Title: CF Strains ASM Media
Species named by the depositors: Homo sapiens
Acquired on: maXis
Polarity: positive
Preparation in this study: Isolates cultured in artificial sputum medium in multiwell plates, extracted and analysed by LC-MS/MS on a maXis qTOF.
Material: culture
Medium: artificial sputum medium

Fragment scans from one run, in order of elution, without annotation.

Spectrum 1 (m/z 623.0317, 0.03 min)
m/z,Height
623.031,100.0
540.004,86.2
558.014,56.8
477.993,55.5
415.976,29.7
475.995,28.9
455.982,28.0
559.019,21.4
393.965,19.4
620.272,19.4
268.938,18.1
324.383,17.4
478.063,17.0
272.938,15.2

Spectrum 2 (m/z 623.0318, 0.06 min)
m/z,Height
623.033,100.0
540.005,57.6
558.016,36.0
475.992,35.2
477.990,35.2
351.958,18.2
394.013,16.8
415.965,14.7
452.864,14.1
556.668,14.0
247.944,12.9
393.970,12.9
331.956,12.7
541.005,12.5

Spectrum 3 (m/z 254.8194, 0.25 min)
m/z,Height
195.114,100.0
196.116,23.7
112.895,20.4
125.070,19.3
167.118,13.9
162.049,13.1
163.047,10.5
127.089,9.5
124.942,8.9
96.922,8.7
185.130,8.1
120.080,8.0
126.077,7.6
155.085,7.5

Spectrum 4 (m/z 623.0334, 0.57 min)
m/z,Height
623.025,100.0
540.006,83.5
558.023,46.7
455.988,36.8
393.972,33.0
475.999,27.2
541.003,26.6
413.983,25.8
351.966,22.3
291.932,18.7
415.964,18.7
100.916,18.4
290.097,17.3
414.952,16.2

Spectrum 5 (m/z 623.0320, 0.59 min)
m/z,Height
623.036,100.0
540.009,85.8
477.985,48.8
245.932,44.1
475.995,37.3
373.956,35.6
478.031,34.6
331.954,31.9
285.948,25.4
558.013,24.8
287.952,24.1
413.992,24.1
455.980,23.7
498.813,21.4

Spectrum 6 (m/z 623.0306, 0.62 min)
m/z,Height
540.007,100.0
623.033,77.9
477.990,37.7
558.017,30.7
475.994,25.3
393.970,23.7
415.978,16.3
316.074,14.7
455.992,14.2
457.971,13.7
270.990,13.5
353.958,11.4
540.987,10.0

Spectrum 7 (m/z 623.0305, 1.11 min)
m/z,Height
623.029,100.0
540.007,76.5
558.013,52.9
541.007,21.7
559.015,20.1
289.941,19.3
245.935,18.9
475.988,18.6
477.990,18.0
247.931,17.0
351.958,15.8
558.127,14.5
254.919,14.2
391.992,14.2

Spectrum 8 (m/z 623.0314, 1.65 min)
m/z,Height
623.032,100.0
540.003,68.2
415.973,33.0
477.988,29.7
455.984,23.5
413.981,20.0
558.015,18.4
309.948,16.2
475.997,15.6
395.921,14.5
416.953,14.5
393.971,13.7
414.996,13.4
620.797,13.0

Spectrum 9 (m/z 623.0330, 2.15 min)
m/z,Height
540.003,100.0
623.030,77.3
477.992,34.3
558.017,32.4
455.988,32.2
541.007,19.4
475.997,18.4
331.961,17.8
265.954,15.7
247.928,15.1
416.957,14.5
191.965,14.3
167.942,13.8
510.908,13.8

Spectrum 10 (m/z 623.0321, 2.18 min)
m/z,Height
623.032,100.0
540.006,73.7
475.995,33.1
477.995,30.9
559.014,22.5
270.983,20.3
558.017,19.4
415.974,18.8
455.990,18.8
540.997,18.5
413.976,18.3
125.993,17.4
329.969,16.8
353.966,16.3

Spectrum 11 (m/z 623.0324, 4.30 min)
m/z,Height
540.005,100.0
623.031,91.7
476.001,35.8
558.013,31.7
413.974,29.0
455.989,26.6
477.992,24.3
415.971,19.6
541.006,18.9
371.955,18.5
230.801,17.1
310.021,16.9
290.027,16.2
392.008,15.5

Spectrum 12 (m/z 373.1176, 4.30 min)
m/z,Height
207.032,100.0
189.023,71.0
225.044,54.9
281.070,39.6
190.026,17.2
100.991,16.8
282.082,16.1
149.016,14.8
131.002,14.4
122.106,13.3
148.988,11.7
145.046,10.9
165.023,10.9
82.984,9.7

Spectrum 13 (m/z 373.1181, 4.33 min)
m/z,Height
207.034,100.0
189.022,77.9
225.044,58.4
281.069,21.7
131.001,20.6
190.026,19.5
208.035,15.1
80.948,14.3
186.868,14.3
108.088,12.5
177.021,12.5
149.010,12.0
281.108,12.0
371.211,11.8

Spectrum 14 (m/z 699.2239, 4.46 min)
m/z,Height
320.079,100.0
417.120,27.7
321.082,24.6
246.044,22.5
264.051,19.0
333.091,16.8
202.070,16.6
520.079,16.6
540.184,16.1
670.005,15.6
407.138,15.4
429.962,14.7
605.127,14.5
174.060,14.2

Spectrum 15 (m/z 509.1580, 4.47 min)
m/z,Height
228.033,100.0
246.044,73.1
320.079,55.5
264.058,17.8
247.047,17.2
265.056,14.3
228.984,13.7
248.047,13.2
229.037,12.1
321.094,10.0
265.085,9.5
156.012,9.1
270.064,8.3
299.077,7.8

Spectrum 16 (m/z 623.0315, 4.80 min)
m/z,Height
623.030,100.0
540.007,91.2
477.992,52.5
393.969,49.5
558.006,38.1
413.975,32.0
475.992,28.1
287.944,21.8
208.974,19.6
274.939,18.7
395.966,18.7
292.197,18.2
455.994,18.2
478.969,17.8

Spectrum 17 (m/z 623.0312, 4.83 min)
m/z,Height
540.005,100.0
623.034,68.9
415.967,27.9
416.964,26.8
455.984,26.6
413.973,24.6
331.949,23.5
477.983,23.3
558.020,20.8
393.970,19.5
476.000,18.8
351.956,18.6
457.988,18.6
145.018,17.7

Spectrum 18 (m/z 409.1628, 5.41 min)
m/z,Height
409.161,100.0
263.131,16.0
260.042,14.9
107.084,14.5
292.983,12.5
81.075,12.3
131.009,12.3
223.067,12.3
244.003,11.9
289.107,11.9
175.145,11.7
188.961,11.7
202.104,11.7
216.893,11.7

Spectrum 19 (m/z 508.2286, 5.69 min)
m/z,Height
409.163,100.0
410.163,39.9
109.062,14.5
429.184,12.0
123.056,11.3
196.202,11.1
151.025,10.6
505.339,10.2
140.068,10.1
313.098,10.1
344.827,10.1
319.888,9.5
122.099,9.2
411.221,9.2

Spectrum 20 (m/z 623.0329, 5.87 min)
m/z,Height
623.033,100.0
540.004,80.7
558.021,41.0
540.999,39.0
477.994,34.5
393.969,28.4
415.969,28.1
285.246,24.8
475.983,24.2
455.983,23.2
320.959,22.6
186.970,21.9
311.932,21.9
437.189,21.3

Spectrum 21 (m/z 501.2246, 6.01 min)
m/z,Height
409.175,100.0
410.174,37.3
338.218,12.3
434.235,11.5
118.084,11.1
191.073,10.7
375.205,10.7
319.003,10.5
422.211,10.5
411.178,10.3
309.077,9.7
181.133,9.3
201.006,9.3
285.172,9.3

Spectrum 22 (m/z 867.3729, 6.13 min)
m/z,Height
453.168,100.0
454.172,22.7
437.197,11.0
455.171,7.5
439.205,3.9
457.202,3.8
119.089,3.4
527.106,3.1
308.047,2.8
485.228,2.8
345.019,2.7
311.276,2.7
417.223,2.5
219.138,2.4

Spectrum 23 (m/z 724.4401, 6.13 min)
m/z,Height
437.195,100.0
438.196,29.8
439.205,14.3
436.342,11.2
131.011,8.5
338.222,7.8
428.151,7.5
595.572,7.5
312.188,7.2
437.278,7.2
635.088,7.2
462.248,7.0
311.030,6.8
634.066,6.8

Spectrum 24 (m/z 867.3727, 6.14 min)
m/z,Height
453.167,100.0
454.171,25.5
437.196,16.7
455.174,12.3
438.193,7.2
432.869,5.7
453.253,4.8
581.035,4.8
310.715,4.7
499.191,4.6
104.110,4.5
770.924,4.2
98.106,4.1
452.145,4.1

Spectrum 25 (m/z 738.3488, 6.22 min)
m/z,Height
437.191,100.0
438.199,18.5
236.831,16.7
682.213,16.7
349.066,16.4
371.230,16.4
151.008,15.3
383.883,15.3
291.226,14.8
390.160,14.8
343.168,14.6
644.015,14.6
324.140,14.3
131.002,14.0

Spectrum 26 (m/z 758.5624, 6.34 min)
m/z,Height
184.073,100.0
229.004,13.9
451.194,13.9
201.130,13.7
362.753,13.4
296.063,13.2
719.035,13.2
130.997,12.7
86.094,12.5
233.080,12.5
430.700,12.2
725.981,12.2
184.104,12.0
348.172,11.7

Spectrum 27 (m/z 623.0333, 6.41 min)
m/z,Height
623.033,100.0
540.010,53.7
477.989,37.3
475.993,34.1
393.969,28.6
269.936,21.4
415.970,21.2
332.946,15.9
541.015,15.9
335.024,15.7
274.933,14.4
379.166,14.0
176.814,13.8
392.035,13.1

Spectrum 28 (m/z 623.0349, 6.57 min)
m/z,Height
623.038,100.0
540.000,57.0
477.990,56.4
541.013,37.7
393.977,32.1
558.019,30.8
206.977,23.4
489.798,22.4
492.242,22.1
125.996,21.5
456.046,21.5
458.004,21.5
349.971,21.2
270.979,20.6

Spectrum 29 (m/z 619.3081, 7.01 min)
m/z,Height
619.307,100.0
540.005,73.2
477.990,29.7
169.015,19.9
223.093,17.5
269.930,17.2
289.941,16.4
184.074,16.2
223.883,16.2
211.080,15.6
154.060,15.1
293.244,14.9
457.005,14.9
355.955,14.6

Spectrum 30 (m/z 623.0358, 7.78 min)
m/z,Height
623.029,100.0
540.005,91.2
265.267,71.9
477.984,57.7
558.010,48.9
439.407,42.3
540.996,38.1
393.966,33.8
311.956,28.1
475.987,27.7
520.052,26.9
455.983,26.5
230.110,25.4
290.030,25.4

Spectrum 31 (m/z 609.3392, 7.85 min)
m/z,Height
609.339,100.0
467.382,10.8
237.238,9.7
553.272,8.7
107.088,8.4
298.259,8.3
184.075,8.2
242.042,8.2
322.231,7.3
433.282,7.3
221.155,7.0
341.303,6.8
255.116,6.6
339.803,6.6

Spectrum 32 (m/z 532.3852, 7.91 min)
m/z,Height
532.388,100.0
254.155,22.2
298.129,20.3
251.121,18.0
482.050,16.1
223.135,15.8
264.161,15.8
291.233,15.8
420.982,15.5
304.006,15.2
100.950,14.6
242.277,14.6
317.174,14.4
309.143,14.1

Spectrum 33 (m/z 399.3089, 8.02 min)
m/z,Height
399.308,100.0
184.071,23.0
95.084,12.5
184.123,11.5
191.175,11.5
238.857,10.2
119.084,10.0
296.302,10.0
157.107,9.8
264.277,9.5
224.175,8.7
365.268,8.3
157.810,8.2
265.272,8.2

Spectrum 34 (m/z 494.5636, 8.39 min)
m/z,Height
494.567,100.0
363.169,19.9
364.177,19.4
325.114,16.3
100.077,15.0
119.084,14.1
242.277,14.1
252.049,13.9
235.155,13.5
251.049,13.2
252.266,13.0
338.350,12.6
359.215,12.6
185.082,12.4

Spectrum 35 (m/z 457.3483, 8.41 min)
m/z,Height
457.351,100.0
382.345,25.0
138.129,15.5
165.128,13.9
168.076,12.6
280.305,12.6
341.314,12.4
215.181,12.0
184.069,10.7
392.334,10.5
444.719,10.5
296.203,10.2
208.044,9.8
223.102,9.8

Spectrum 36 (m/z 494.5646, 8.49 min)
m/z,Height
494.567,100.0
363.168,18.3
145.064,16.3
279.112,15.2
184.072,14.3
271.323,14.3
167.067,13.8
146.937,13.2
419.223,13.2
307.116,12.3
227.206,12.1
259.283,11.8
109.066,11.6
138.054,11.6

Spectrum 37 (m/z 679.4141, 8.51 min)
m/z,Height
679.417,100.0
184.073,36.8
607.377,14.8
552.334,14.4
473.266,11.4
664.445,10.8
677.392,10.4
81.007,10.3
138.131,9.9
121.062,9.4
324.187,9.3
383.139,9.1
418.189,8.3
177.817,8.2

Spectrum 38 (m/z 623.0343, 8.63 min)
m/z,Height
623.028,100.0
540.006,68.5
264.269,47.9
558.012,47.2
265.270,46.8
393.969,42.6
415.965,40.3
455.980,35.4
478.015,32.7
285.249,30.4
257.214,29.3
183.177,27.0
198.038,26.6
392.200,23.2

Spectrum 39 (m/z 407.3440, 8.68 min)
m/z,Height
184.074,100.0
264.268,55.5
407.342,49.1
265.262,19.6
267.268,17.6
329.079,17.1
149.028,16.4
185.082,16.2
116.968,16.0
231.182,15.3
133.085,14.8
176.067,14.6
86.094,13.5
121.099,13.2

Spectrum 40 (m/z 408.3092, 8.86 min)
m/z,Height
184.075,100.0
86.096,92.5
251.183,86.5
264.275,77.4
250.179,66.9
185.020,55.6
207.028,49.6
164.110,48.9
249.079,48.1
178.123,47.4
235.216,46.6
121.084,44.4
372.277,44.4
195.095,43.6

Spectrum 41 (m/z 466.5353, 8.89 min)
m/z,Height
466.531,100.0
311.292,17.9
351.287,15.7
184.077,12.2
368.350,12.0
214.255,11.8
268.026,11.4
270.306,11.4
358.982,11.2
432.253,11.2
173.102,11.0
186.920,11.0
125.027,10.6
176.070,10.2

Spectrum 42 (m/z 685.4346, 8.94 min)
m/z,Height
685.435,100.0
184.075,40.4
608.400,9.7
233.175,8.9
329.180,8.3
202.056,7.3
99.083,7.1
235.185,6.8
250.177,6.8
539.787,6.8
351.220,6.4
591.402,6.2
301.205,6.1
371.234,6.1

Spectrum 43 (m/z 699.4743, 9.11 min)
m/z,Height
184.075,100.0
699.468,25.6
244.166,22.8
117.091,14.5
118.095,14.2
683.548,14.2
696.492,13.1
186.124,12.1
371.242,11.2
215.148,11.1
86.098,10.7
175.135,10.7
331.210,10.6
503.008,10.4

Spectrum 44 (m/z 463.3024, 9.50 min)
m/z,Height
463.302,100.0
155.004,76.9
211.132,76.9
313.236,68.3
158.964,60.6
166.092,60.6
306.169,55.8
421.302,54.8
358.970,53.9
163.108,52.9
225.042,52.9
109.064,51.9
242.213,51.9
270.237,51.9

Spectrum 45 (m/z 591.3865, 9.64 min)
m/z,Height
591.389,100.0
479.259,41.7
367.136,33.3
588.547,28.8
310.317,25.5
276.925,17.9
337.305,16.9
189.160,16.2
557.475,16.2
311.314,15.9
461.308,15.9
257.184,14.9
280.099,14.6
199.080,13.9

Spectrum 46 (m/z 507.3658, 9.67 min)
m/z,Height
256.257,100.0
507.364,83.4
409.146,48.3
179.090,46.9
258.860,46.2
163.146,42.7
367.315,42.1
505.406,41.4
463.353,40.7
464.336,40.7
176.030,40.0
184.979,40.0
204.152,39.3
246.210,38.6

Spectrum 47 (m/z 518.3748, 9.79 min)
m/z,Height
361.191,100.0
305.128,46.9
362.198,35.8
417.254,30.1
515.350,18.3
149.022,17.0
249.066,13.6
516.354,12.9
361.350,12.7
474.330,12.7
305.019,12.1
418.255,11.5
473.329,11.5
109.103,11.2

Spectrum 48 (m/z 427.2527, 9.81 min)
m/z,Height
179.001,100.0
247.062,52.1
180.980,47.9
229.001,46.1
194.996,45.6
196.978,34.5
164.986,29.0
265.075,27.4
198.992,24.3
210.991,24.3
427.253,23.8
248.064,19.7
213.008,19.4
214.009,17.4

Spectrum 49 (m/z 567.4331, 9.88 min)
m/z,Height
282.277,100.0
309.325,45.6
310.307,33.1
248.127,31.5
284.295,26.9
299.304,18.5
425.395,17.5
273.929,16.5
91.057,16.3
266.136,16.3
311.312,16.1
157.105,13.9
117.093,13.7
159.104,13.3

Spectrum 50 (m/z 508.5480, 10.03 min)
m/z,Height
508.552,100.0
256.272,18.1
284.294,17.5
492.537,15.0
283.279,13.3
339.155,13.3
179.143,13.1
295.916,12.7
115.088,12.3
97.101,12.1
505.420,12.1
256.303,11.9
270.316,11.9
262.181,11.6

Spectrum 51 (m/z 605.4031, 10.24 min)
m/z,Height
605.400,100.0
495.269,72.8
225.078,47.9
493.281,25.4
551.325,24.7
603.408,23.7
549.333,16.0
266.255,14.8
496.269,14.8
439.205,14.2
128.074,13.2
226.077,12.8
99.079,12.5
496.184,12.1

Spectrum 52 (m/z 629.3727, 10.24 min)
m/z,Height
629.370,100.0
286.314,15.5
253.132,13.1
311.272,13.1
174.084,12.2
627.442,12.2
392.413,12.0
559.127,11.6
157.127,11.4
197.071,11.4
211.089,11.2
387.240,11.0
262.261,10.8
201.085,10.6

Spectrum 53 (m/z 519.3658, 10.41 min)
m/z,Height
519.367,100.0
407.240,46.4
363.172,38.2
270.317,23.3
308.117,20.2
480.516,19.7
270.277,19.0
251.042,17.7
120.078,16.7
307.109,15.9
166.084,14.4
253.048,14.1
271.282,12.8
148.065,12.3

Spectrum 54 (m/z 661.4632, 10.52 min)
m/z,Height
661.465,100.0
489.355,33.9
405.226,16.3
96.091,12.4
658.603,12.3
490.351,11.2
138.985,10.8
659.354,9.9
137.094,8.8
467.380,8.3
608.391,8.3
616.408,8.1
299.270,8.0
125.096,7.8

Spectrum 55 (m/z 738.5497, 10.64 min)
m/z,Height
738.550,100.0
184.073,13.7
735.454,6.5
736.466,5.0
115.077,4.5
260.164,4.1
600.515,3.6
576.497,3.5
619.525,3.5
647.416,3.5
620.528,3.2
569.299,3.1
625.355,3.1
189.161,3.1

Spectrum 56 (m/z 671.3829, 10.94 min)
m/z,Height
671.380,100.0
668.404,12.9
552.496,9.3
666.988,9.3
264.270,9.1
280.096,8.9
419.064,8.9
311.290,8.7
493.262,8.7
669.342,8.7
471.328,8.6
87.045,8.4
669.431,8.4
430.387,8.1

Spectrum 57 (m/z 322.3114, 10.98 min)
m/z,Height
322.312,100.0
203.177,14.6
136.116,14.2
97.060,13.7
236.124,13.3
111.066,12.6
110.063,12.0
282.313,11.8
236.884,11.5
265.219,11.3
305.134,11.3
166.082,9.1
184.893,9.1
311.374,8.5

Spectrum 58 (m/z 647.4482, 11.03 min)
m/z,Height
647.446,100.0
264.269,58.9
265.271,16.5
282.269,16.1
535.326,12.4
644.530,10.7
100.087,9.5
324.802,9.0
609.384,9.0
253.281,8.7
230.215,8.4
295.188,8.3
442.308,8.3
588.535,8.2

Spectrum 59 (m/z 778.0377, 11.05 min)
m/z,Height
206.147,100.0
723.496,84.1
169.121,78.8
293.200,78.8
425.313,77.7
322.221,75.5
775.617,74.5
164.990,73.4
646.929,70.2
721.455,69.1
317.209,67.0
493.385,67.0
157.121,64.9
104.100,63.8

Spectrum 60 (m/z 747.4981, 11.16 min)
m/z,Height
747.498,100.0
605.550,34.3
251.093,20.6
606.552,20.2
269.107,20.0
183.999,17.5
206.140,16.0
603.531,15.3
604.533,15.1
744.529,14.9
710.393,14.8
184.075,14.6
620.659,14.2
709.386,14.2

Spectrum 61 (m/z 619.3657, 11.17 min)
m/z,Height
619.366,100.0
540.009,24.0
477.986,23.7
301.074,23.1
262.246,20.8
498.272,18.7
262.188,17.8
265.267,17.8
90.974,17.0
264.275,16.7
545.357,16.7
616.534,16.7
250.251,16.4
368.154,16.4

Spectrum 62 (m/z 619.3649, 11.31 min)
m/z,Height
619.370,100.0
264.271,39.2
617.539,28.7
480.446,24.6
616.564,24.6
215.146,24.3
487.355,24.3
182.084,23.5
282.289,23.1
413.973,22.4
573.703,22.4
447.141,22.0
133.083,21.6
279.930,21.6

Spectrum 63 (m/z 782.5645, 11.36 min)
m/z,Height
184.072,100.0
780.552,38.6
146.981,35.0
782.565,30.4
597.489,29.1
723.485,26.6
598.485,24.9
721.490,24.3
575.497,21.0
117.095,15.5
157.121,15.1
599.499,14.7
229.146,14.1
476.412,14.1

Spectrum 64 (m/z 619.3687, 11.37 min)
m/z,Height
619.371,100.0
573.350,20.8
540.007,19.8
264.266,14.9
391.260,14.5
357.206,14.1
477.990,14.1
319.157,13.7
616.582,13.4
473.180,13.0
616.521,12.8
435.981,12.2
311.307,11.1
292.922,10.9

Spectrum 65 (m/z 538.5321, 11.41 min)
m/z,Height
282.281,100.0
536.618,51.8
264.268,41.2
536.590,31.0
262.256,29.2
318.794,24.9
283.287,22.4
281.291,22.2
299.307,20.6
319.799,18.1
256.262,17.9
284.291,17.7
235.298,15.2
300.305,14.5

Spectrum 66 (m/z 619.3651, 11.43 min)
m/z,Height
619.366,100.0
540.007,32.8
573.367,18.6
282.276,15.7
264.270,15.4
115.078,14.7
559.513,14.7
616.575,12.6
310.319,12.3
446.272,11.9
378.242,11.6
148.111,11.4
284.293,11.4
558.004,11.3

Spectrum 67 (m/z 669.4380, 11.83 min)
m/z,Height
669.438,100.0
200.127,9.9
667.610,9.8
81.030,8.9
264.274,8.5
103.076,8.4
653.493,8.4
667.393,8.3
556.582,7.7
666.616,7.4
608.412,7.2
203.127,7.1
667.438,6.8
623.305,6.3

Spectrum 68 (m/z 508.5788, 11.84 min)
m/z,Height
508.581,100.0
256.263,15.3
447.299,13.3
283.255,11.9
287.178,11.4
381.332,9.8
177.065,8.7
97.101,8.4
470.392,8.4
469.399,8.3
449.312,8.0
299.300,7.1
282.316,6.8
382.292,6.8

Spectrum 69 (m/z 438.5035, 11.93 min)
m/z,Height
438.506,100.0
254.999,15.2
158.150,13.6
259.084,12.8
317.160,12.1
170.037,11.1
364.202,10.7
227.207,8.6
297.272,8.4
201.136,8.2
212.202,8.2
184.215,7.2
436.375,7.0
351.187,6.8

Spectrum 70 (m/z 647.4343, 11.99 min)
m/z,Height
647.434,100.0
264.263,30.7
608.425,29.7
252.264,18.2
79.067,14.9
644.602,14.7
117.090,14.3
576.499,14.1
116.078,13.1
179.081,12.9
227.128,12.5
277.232,12.5
313.271,12.5
289.211,12.1

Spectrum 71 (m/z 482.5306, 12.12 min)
m/z,Height
480.556,100.0
482.530,61.4
480.520,50.3
254.285,24.4
256.262,15.0
148.949,14.2
189.172,13.8
359.148,12.7
282.318,12.5
439.041,12.5
141.133,12.1
240.273,11.1
185.095,10.7
255.286,10.3

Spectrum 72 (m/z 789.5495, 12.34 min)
m/z,Height
184.074,100.0
789.558,33.6
786.484,21.4
99.085,19.6
287.207,19.2
297.100,15.1
300.292,14.0
701.628,13.8
280.246,13.5
120.964,13.3
244.168,13.3
646.541,13.3
157.127,12.9
185.076,12.9

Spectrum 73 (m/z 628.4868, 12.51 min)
m/z,Height
560.500,100.0
561.505,31.6
562.504,12.5
317.135,9.7
226.952,8.7
342.204,8.5
286.308,8.4
265.189,7.9
421.240,7.9
561.127,7.8
355.083,7.5
626.376,7.5
357.067,7.4
239.233,7.2

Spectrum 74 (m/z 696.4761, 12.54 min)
m/z,Height
560.504,100.0
561.509,35.6
539.591,19.3
538.601,17.0
562.511,15.3
224.099,13.3
433.218,12.8
527.944,12.8
429.272,12.4
514.498,12.4
200.126,12.2
229.141,12.2
117.089,11.9
213.877,11.9

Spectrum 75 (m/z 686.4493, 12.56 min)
m/z,Height
560.504,100.0
561.508,34.0
560.614,15.5
236.093,14.6
548.926,14.6
205.107,14.1
562.504,13.9
86.063,13.6
560.994,13.6
160.079,13.1
177.117,13.1
115.114,12.9
650.320,12.7
242.291,12.2

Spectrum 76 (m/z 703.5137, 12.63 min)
m/z,Height
703.515,100.0
184.073,57.5
185.079,16.4
560.496,15.1
125.005,13.2
592.392,12.5
186.089,12.4
311.139,12.2
302.058,11.8
108.041,11.5
322.164,10.8
423.774,10.7
563.565,10.5
261.178,9.8

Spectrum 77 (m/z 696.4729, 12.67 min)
m/z,Height
560.500,100.0
253.070,20.3
561.509,16.7
253.145,14.3
423.369,14.3
311.310,12.6
694.541,12.6
163.073,12.3
111.081,12.1
694.471,11.9
105.074,11.6
137.057,11.6
291.213,11.6
309.140,11.4

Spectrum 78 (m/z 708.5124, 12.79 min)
m/z,Height
607.389,100.0
495.268,72.3
608.396,46.0
551.327,37.3
663.460,30.3
184.074,24.0
496.263,22.4
434.294,21.6
553.321,20.3
552.329,17.4
268.228,16.6
483.274,14.2
665.454,13.7
462.291,13.3

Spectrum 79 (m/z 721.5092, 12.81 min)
m/z,Height
685.437,100.0
663.456,32.6
495.275,20.2
607.402,15.5
184.080,15.3
576.518,14.1
203.129,14.0
551.333,12.5
127.038,11.1
120.971,10.8
661.529,10.7
542.493,10.4
686.438,10.2
200.120,10.1

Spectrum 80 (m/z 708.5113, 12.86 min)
m/z,Height
607.391,100.0
551.327,71.4
663.453,64.4
495.264,48.7
664.455,42.5
608.392,40.6
552.332,31.5
496.272,27.7
665.457,15.0
609.397,10.5
708.516,9.5
553.333,8.6
497.267,5.5
121.069,5.0

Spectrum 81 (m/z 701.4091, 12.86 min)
m/z,Height
184.074,100.0
701.410,34.6
475.300,20.2
645.625,16.7
157.122,14.6
586.948,13.7
207.134,11.8
699.450,11.4
551.184,11.1
414.972,10.7
551.319,10.4
644.585,10.4
697.610,10.4
197.082,9.7

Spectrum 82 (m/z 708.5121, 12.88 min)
m/z,Height
607.391,100.0
551.328,76.4
495.266,54.2
663.455,52.5
664.454,48.8
552.333,46.1
608.395,44.7
496.278,17.2
665.458,14.4
609.403,8.8
439.199,7.0
591.499,6.8
560.935,6.5
184.088,6.1

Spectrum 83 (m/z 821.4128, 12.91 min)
m/z,Height
685.434,100.0
686.438,35.4
687.442,27.0
158.154,23.5
160.078,18.4
184.079,15.7
158.193,14.8
115.080,13.1
206.145,12.6
120.966,11.2
272.176,11.2
255.228,9.7
641.921,9.3
762.521,8.9

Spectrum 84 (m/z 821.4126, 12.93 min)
m/z,Height
685.439,100.0
686.437,52.3
156.063,14.4
158.100,13.3
687.441,12.6
580.649,12.2
763.559,12.2
158.138,12.1
583.512,11.9
550.976,11.7
758.109,11.2
686.597,10.8
341.220,9.9
686.518,9.9

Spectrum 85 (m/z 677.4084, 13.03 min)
m/z,Height
551.329,100.0
607.392,85.5
495.266,65.0
663.454,51.0
608.394,24.1
552.333,18.7
677.409,16.9
496.266,13.7
439.203,13.7
664.461,11.3
383.142,5.2
264.272,4.1
495.367,4.1
360.993,4.0

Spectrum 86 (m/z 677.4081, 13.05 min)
m/z,Height
551.330,100.0
607.392,81.7
495.265,59.7
663.455,54.6
608.397,24.8
552.333,22.8
664.458,15.4
496.268,11.5
439.205,10.0
677.410,9.3
80.957,5.4
257.755,4.7
675.630,4.7
175.151,4.4

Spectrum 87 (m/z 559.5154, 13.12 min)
m/z,Height
559.513,100.0
515.328,30.0
87.047,19.5
557.566,18.8
154.190,16.7
216.919,16.3
395.003,15.8
556.574,15.6
469.338,14.9
139.105,14.6
132.989,14.4
194.119,14.4
557.501,14.4
516.312,14.0

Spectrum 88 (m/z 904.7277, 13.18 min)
m/z,Height
242.284,100.0
663.446,27.1
664.458,22.9
112.050,15.1
226.955,14.9
782.556,14.9
283.013,13.7
795.661,13.5
243.293,13.3
286.992,13.3
790.535,12.5
246.240,12.2
467.385,12.2
783.578,12.2

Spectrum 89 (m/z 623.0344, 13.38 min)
m/z,Height
623.031,100.0
540.007,60.6
393.978,24.5
413.987,24.5
558.022,23.5
331.960,19.9
246.922,16.6
334.017,16.4
184.074,15.9
415.982,15.9
186.977,15.7
264.274,15.7
488.976,15.4
90.976,14.7

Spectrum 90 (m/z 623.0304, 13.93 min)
m/z,Height
540.009,100.0
623.034,95.4
477.988,37.3
475.988,35.0
541.010,28.6
558.018,26.5
455.987,23.0
415.971,22.3
413.982,19.2
457.980,18.8
602.041,16.6
287.965,15.4
351.961,14.8
311.948,14.5
